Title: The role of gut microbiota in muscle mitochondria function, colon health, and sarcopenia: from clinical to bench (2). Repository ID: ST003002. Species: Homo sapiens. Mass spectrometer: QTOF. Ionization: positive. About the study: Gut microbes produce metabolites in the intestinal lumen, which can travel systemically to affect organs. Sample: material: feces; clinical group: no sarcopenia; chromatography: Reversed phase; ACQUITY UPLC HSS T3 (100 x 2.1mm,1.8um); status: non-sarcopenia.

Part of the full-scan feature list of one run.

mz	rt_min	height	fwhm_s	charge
253.105	2.72	7.8e2	54	-
145.134	2.72	4.6e2	2	-
151.075	2.72	8.3e2	45	-
215.083	2.72	7.2e2	4	-
239.126	2.72	3.3e2	3	-
155.070	2.73	8.8e2	3	-
84.080	2.73	3.1e2	4	-
263.139	2.73	2.8e2	5	-
251.089	2.74	5.7e2	21	-
146.060	2.74	4.3e2	2	-
173.080	2.74	4.2e2	2	-
111.080	2.74	3.7e2	17	-
107.086	2.74	3.3e2	15	-
81.033	2.76	6.2e2	40	-
120.081	2.76	4.6e2	2	-
111.044	2.76	4.2e2	17	-
72.081	2.76	3.3e2	8	-
245.186	2.77	1.0e3	3	-
188.073	2.77	4.5e2	2	-
210.113	2.77	3.9e2	2	-
143.019	2.77	2.9e2	7	-
97.065	2.77	5.3e2	75	-
136.923	2.77	3.9e2	26	-
211.095	2.78	1.1e3	47	-
315.133	2.78	4.0e2	4	-
141.091	2.79	7.0e2	33	-
153.127	2.80	6.3e2	2	-
368.227	2.80	5.2e2	2	-
275.147	2.80	3.2e2	2	-
136.062	2.81	8.3e2	4	-
104.993	2.81	7.7e2	126	-
287.139	2.81	5.2e2	2	-
241.105	2.81	3.6e2	15	-
493.224	2.82	6.2e2	8	-
201.069	2.82	4.7e2	2	-
112.953	2.82	3.9e2	13	-
85.029	2.82	3.2e2	11	-
435.183	2.83	8.4e2	3	-
306.100	2.83	6.1e2	2	-
146.060	2.83	5.6e2	4	-
221.069	2.83	4.5e2	3	-
229.098	2.83	3.9e2	3	-
197.117	2.84	8.1e2	33	-
238.071	2.84	4.7e2	2	-
255.121	2.84	4.3e2	53	-
295.115	2.84	2.8e2	3	-
295.165	2.85	5.6e2	3	-
237.110	2.85	5.0e2	49	-
123.081	2.85	4.3e2	29	-
74.932	2.85	4.0e2	42	-
86.097	2.85	3.9e2	4	-
227.084	2.85	3.2e2	2	-
329.207	2.85	2.8e2	3	-
363.162	2.86	1.1e3	3	-
358.207	2.86	8.2e2	3	-
360.211	2.86	4.1e2	3	-
293.149	2.86	3.6e2	2	-
135.081	2.86	2.3e2	3	-
213.112	2.87	9.4e2	52	-
318.191	2.87	5.0e2	4	-
286.249	2.87	4.5e2	3	-
188.070	2.87	9.3e2	3	-
488.269	2.88	5.2e2	8	-
479.209	2.90	6.0e2	6	-
296.135	2.91	6.9e2	2	-
56.966	2.91	2.4e2	3	-
234.134	2.92	6.6e2	3	-
130.065	2.92	5.0e2	20	-
303.133	2.92	3.3e2	2	-
251.129	2.93	1.1e3	4	-
207.149	2.93	4.1e2	2	-
171.101	2.94	6.9e2	51	-
141.005	2.94	2.9e2	5	-
263.139	2.95	7.0e2	5	-
243.121	2.95	4.1e2	5	-
183.102	2.97	8.8e2	11	-
137.097	2.97	4.4e2	6	-
158.017	2.97	2.4e2	4	-
195.101	2.97	9.7e2	49	-
245.186	3.00	8.9e2	3	-
235.095	3.00	4.5e2	25	-
200.022	3.00	3.3e2	4	-
125.059	3.00	3.1e2	2	-
85.065	3.01	4.3e2	27	-
330.190	3.02	7.5e2	4	-
171.966	3.02	2.9e2	5	-
113.986	3.03	6.1e2	3	-
283.065	3.03	6.0e2	3	-
281.085	3.03	3.6e2	2	-
269.137	3.04	8.5e2	19	-
207.078	3.04	7.3e2	3	-
95.086	3.04	7.3e2	17	-
264.070	3.04	7.2e2	3	-
111.080	3.04	3.9e2	15	-
305.047	3.04	3.7e2	2	-
85.029	3.04	3.5e2	5	-
301.161	3.05	8.4e2	2	-
435.183	3.05	7.2e2	3	-
488.269	3.05	3.7e2	2	-
319.172	3.05	2.7e2	2	-
227.127	3.06	1.1e3	25	-
407.188	3.06	5.4e2	2	-
267.120	3.07	9.8e2	20	-
402.233	3.07	7.7e2	2	-
214.086	3.07	7.7e2	3	-
168.081	3.07	4.9e2	3	-
184.095	3.07	3.8e2	3	-
283.114	3.07	3.3e2	8	-
157.088	3.07	2.8e2	2	-
153.127	3.08	1.1e3	3	-
143.072	3.08	3.8e2	2	-
126.022	3.08	3.2e2	5	-
125.060	3.08	2.8e2	3	-
99.044	3.09	1.1e3	46	-
127.006	3.09	8.0e2	3	-
125.026	3.09	3.8e2	2	-
77.039	3.09	3.5e2	9	-
279.170	3.09	3.1e2	2	-
191.107	3.10	4.2e2	21	-
239.127	3.11	4.6e2	32	-
109.064	3.12	6.2e2	51	-
488.269	3.12	5.6e2	4	-
311.146	3.12	4.1e2	14	-
113.963	3.12	2.9e2	7	-
137.060	3.12	3.7e2	12	-
145.008	3.12	3.1e2	3	-
136.923	3.13	3.6e2	21	-
253.143	3.14	4.8e2	19	-
130.159	3.14	3.4e2	12	-
340.175	3.15	8.3e2	5	-
235.095	3.15	3.6e2	4	-
289.938	3.15	3.1e2	7	-
95.049	3.17	8.7e2	61	-
308.131	3.17	4.4e2	3	-
144.081	3.17	3.5e2	3	-
302.196	3.17	3.2e2	2	-
493.224	3.17	2.7e2	6	-
244.096	3.17	4.1e2	2	-
186.111	3.17	3.0e2	2	-
274.105	3.18	5.7e2	2	-
169.122	3.18	5.4e2	23	-
137.096	3.18	4.3e2	13	-
86.061	3.19	4.8e2	5	-
87.044	3.19	4.7e2	65	-
302.155	3.19	3.9e2	4	-
301.161	3.20	8.4e2	2	-
352.175	3.20	7.8e2	2	-
215.126	3.20	6.5e2	14	-
107.967	3.20	5.2e2	106	-
107.049	3.20	4.7e2	20	-
224.128	3.20	4.0e2	3	-
266.175	3.20	3.9e2	2	-
125.096	3.20	3.7e2	6	-
171.966	3.20	2.8e2	6	-
340.259	3.21	6.8e2	5	-
338.967	3.21	4.8e2	80	-
634.327	3.21	4.3e2	3	-
149.096	3.21	4.2e2	13	-
259.939	3.21	3.6e2	6	-
354.145	3.21	3.4e2	3	-
309.131	3.22	4.8e2	23	-
181.122	3.22	3.3e2	9	-
362.241	3.22	3.1e2	3	-
111.044	3.22	4.4e2	27	-
189.091	3.23	7.3e2	3	-
91.055	3.23	5.1e2	32	-
179.107	3.23	5.0e2	13	-
241.101	3.23	4.7e2	5	-
119.085	3.23	3.4e2	4	-
133.101	3.23	3.1e2	4	-
327.141	3.23	2.3e2	2	-
313.162	3.24	9.6e2	2	-
449.199	3.24	9.5e2	2	-
415.253	3.24	9.2e2	2	-
453.209	3.24	8.2e2	2	-
446.259	3.24	5.2e2	2	-
161.096	3.24	4.6e2	2	-
291.179	3.24	4.1e2	2	-
283.113	3.24	4.0e2	2	-
451.214	3.24	3.5e2	2	-
281.076	3.24	3.1e2	2	-
165.091	3.25	9.6e2	15	-
215.175	3.25	6.4e2	3	-
243.121	3.25	4.1e2	3	-
241.143	3.25	3.5e2	4	-
147.081	3.25	2.9e2	2	-
211.133	3.26	8.9e2	22	-
113.060	3.26	6.8e2	29	-
93.070	3.26	6.0e2	42	-
79.055	3.26	5.8e2	47	-
249.111	3.26	4.9e2	18	-
107.086	3.26	4.8e2	28	-
281.135	3.26	4.7e2	6	-
126.999	3.26	2.9e2	5	-
125.025	3.26	2.8e2	9	-
279.120	3.26	9.3e2	3	-
223.094	3.26	9.0e2	21	-
71.050	3.26	4.2e2	36	-
493.224	3.26	3.7e2	3	-
85.065	3.26	3.6e2	7	-
151.112	3.26	2.6e2	8	-
283.152	3.27	5.6e2	6	-
135.081	3.27	2.9e2	4	-
282.190	3.28	6.7e2	2	-
502.285	3.29	7.5e2	3	-
507.240	3.30	6.8e2	3	-
374.221	3.31	1.1e3	2	-
321.172	3.31	6.1e2	2	-
273.136	3.33	3.4e2	3	-
80.948	3.33	2.7e2	6	-
259.939	3.34	3.4e2	3	-
262.046	3.36	6.4e2	2	-
253.036	3.36	4.0e2	2	-
393.151	3.36	9.2e2	3	-
279.170	3.36	3.6e2	2	-
177.049	3.36	3.4e2	2	-
442.269	3.37	6.4e2	4	-
285.167	3.37	5.5e2	2	-
347.124	3.37	4.5e2	2	-
497.235	3.38	5.5e2	2	-
502.285	3.40	6.9e2	3	-
507.240	3.40	4.9e2	3	-
85.051	3.41	3.7e2	11	-
131.930	3.41	2.8e2	6	-
648.342	3.41	4.5e2	2	-
153.092	3.41	3.1e2	4	-
125.025	3.41	2.9e2	2	-
115.075	3.42	5.7e2	4	-
130.159	3.43	3.2e2	9	-
88.088	3.45	3.3e2	14	-
232.154	3.46	6.0e2	2	-
560.326	3.46	7.5e2	2	-
191.022	3.46	4.2e2	4	-
565.282	3.46	4.0e2	3	-
107.086	3.46	3.1e2	3	-
184.097	3.47	4.9e2	5	-
124.075	3.47	3.1e2	2	-
100.076	3.47	3.0e2	5	-
181.085	3.49	2.8e2	6	-
309.172	3.50	4.3e2	3	-
213.112	3.50	4.2e2	24	-
261.159	3.50	4.1e2	2	-
349.165	3.51	4.3e2	4	-
272.093	3.51	3.3e2	2	-
309.131	3.51	3.1e2	10	-
284.185	3.51	3.0e2	2	-
230.012	3.52	9.4e2	2	-
210.111	3.52	5.1e2	2	-
541.260	3.52	3.7e2	2	-
215.175	3.53	9.0e2	3	-
174.055	3.53	6.7e2	2	-
170.117	3.53	6.1e2	2	-
128.050	3.53	4.3e2	2	-
237.156	3.53	4.2e2	2	-
195.102	3.54	4.4e2	28	-
131.112	3.54	3.3e2	26	-
253.105	3.55	4.4e2	37	-
321.131	3.55	3.3e2	11	-
249.110	3.56	1.0e3	5	-
149.096	3.56	3.5e2	7	-
121.102	3.56	3.2e2	5	-
274.164	3.56	2.7e2	4	-
345.143	3.57	3.7e2	2	-
169.086	3.58	3.1e2	10	-
232.003	3.58	2.8e2	5	-
604.352	3.59	8.3e2	3	-
241.105	3.59	7.1e2	16	-
269.175	3.59	6.7e2	2	-
153.091	3.59	4.5e2	38	-
53.020	3.59	3.3e2	3	-
344.206	3.60	6.0e2	4	-
191.107	3.60	3.7e2	20	-
165.090	3.61	7.3e2	37	-
286.201	3.61	5.6e2	4	-
336.084	3.61	4.6e2	2	-
191.022	3.61	2.7e2	6	-
331.129	3.61	6.1e2	2	-
453.342	3.61	5.8e2	3	-
269.137	3.61	5.6e2	27	-
87.044	3.62	8.4e2	36	-
211.095	3.63	3.2e2	12	-
113.060	3.64	6.8e2	38	-
139.075	3.64	4.0e2	15	-
99.044	3.65	8.4e2	52	-
365.193	3.65	6.6e2	6	-
393.190	3.65	3.2e2	3	-
281.136	3.66	1.1e3	34	-
95.049	3.66	6.6e2	38	-
71.060	3.66	4.1e2	48	-
164.070	3.66	3.6e2	3	-
271.153	3.66	3.1e2	7	-
137.060	3.66	3.0e2	9	-
85.051	3.66	2.7e2	2	-
267.120	3.66	8.8e2	29	-
283.115	3.66	4.8e2	22	-
79.055	3.66	4.8e2	17	-
281.175	3.66	3.7e2	4	-
121.101	3.66	3.5e2	3	-
323.158	3.67	9.7e2	3	-
207.100	3.67	9.0e2	38	-
348.144	3.67	8.5e2	3	-
353.100	3.67	4.8e2	2	-
182.081	3.67	4.7e2	3	-
107.049	3.67	3.9e2	9	-
141.091	3.67	3.9e2	34	-
130.159	3.67	3.2e2	11	-
77.039	3.67	2.9e2	8	-
279.120	3.68	1.0e3	30	-
345.142	3.68	7.6e2	3	-
283.153	3.68	6.9e2	14	-
225.148	3.68	6.5e2	34	-
109.065	3.68	6.1e2	46	-
346.128	3.68	4.4e2	2	-
215.127	3.68	3.7e2	10	-
151.075	3.68	3.6e2	31	-
214.108	3.68	3.1e2	2	-
71.953	3.68	3.0e2	6	-
149.096	3.68	2.8e2	3	-
193.084	3.68	2.5e2	6	-
648.378	3.69	9.3e2	3	-
155.070	3.69	5.4e2	20	-
243.121	3.69	5.1e2	5	-
653.333	3.69	4.9e2	2	-
334.167	3.69	4.0e2	2	-
69.995	3.69	3.5e2	10	-
165.130	3.69	2.7e2	7	-
163.112	3.70	3.4e2	10	-
257.138	3.70	3.2e2	8	-
251.126	3.71	7.9e2	14	-
125.060	3.71	2.9e2	3	-
179.107	3.71	7.6e2	10	-
193.122	3.71	5.9e2	7	-
151.112	3.71	5.4e2	23	-
133.102	3.71	5.1e2	14	-
169.122	3.72	4.3e2	30	-
91.055	3.73	4.9e2	47	-
53.020	3.73	3.2e2	9	-
346.222	3.75	7.9e2	4	-
337.173	3.75	4.3e2	3	-
309.130	3.75	3.0e2	5	-
285.131	3.76	2.6e2	4	-
333.130	3.76	7.7e2	3	-
259.939	3.76	2.8e2	10	-
311.148	3.77	6.7e2	4	-
163.112	3.77	4.0e2	20	-
211.094	3.77	3.7e2	3	-
692.404	3.78	1.0e3	3	-
251.175	3.78	9.3e2	4	-
648.341	3.78	5.3e2	2	-
697.358	3.78	5.0e2	2	-
418.233	3.78	3.7e2	3	-
85.029	3.78	2.8e2	4	-
369.131	3.79	6.7e2	3	-
329.138	3.79	4.6e2	3	-
257.137	3.79	2.7e2	2	-
249.110	3.80	1.0e3	4	-
67.054	3.80	3.5e2	8	-
487.254	3.81	6.4e2	3	-
149.096	3.81	3.5e2	3	-
183.138	3.84	5.8e2	28	-
267.158	3.84	4.2e2	29	-
199.095	3.84	3.9e2	10	-
163.039	3.84	3.6e2	2	-
172.133	3.85	6.5e2	15	-
274.164	3.85	2.8e2	2	-
125.026	3.85	3.1e2	7	-
155.107	3.86	7.9e2	17	-
363.178	3.86	3.0e2	7	-
736.429	3.87	8.5e2	3	-
224.037	3.87	5.1e2	2	-
69.995	3.89	3.2e2	6	-
165.129	3.90	2.7e2	3	-
378.264	3.90	4.5e2	2	-
359.714	3.91	9.3e2	2	-
294.170	3.91	9.1e2	3	-
599.305	3.91	8.9e2	3	-
292.155	3.91	7.5e2	2	-
357.236	3.91	6.5e2	2	-
100.076	3.91	4.0e2	25	-
362.159	3.91	3.9e2	3	-
197.117	3.92	1.1e3	27	-
107.086	3.92	6.5e2	10	-
362.191	3.92	5.9e2	3	-
107.049	3.92	3.4e2	8	-
213.112	3.92	3.2e2	6	-
221.116	3.93	9.2e2	33	-
223.094	3.93	8.2e2	35	-
127.075	3.93	6.8e2	37	-
109.101	3.93	5.9e2	24	-
93.070	3.93	5.0e2	13	-
85.065	3.93	4.9e2	34	-
287.020	3.93	4.2e2	3	-
137.097	3.93	4.0e2	32	-
215.127	3.93	3.9e2	14	-
97.065	3.93	3.8e2	36	-
81.070	3.94	9.7e2	26	-
211.034	3.94	9.5e2	3	-
253.143	3.94	9.1e2	24	-
265.038	3.94	9.1e2	3	-
263.126	3.94	6.0e2	33	-
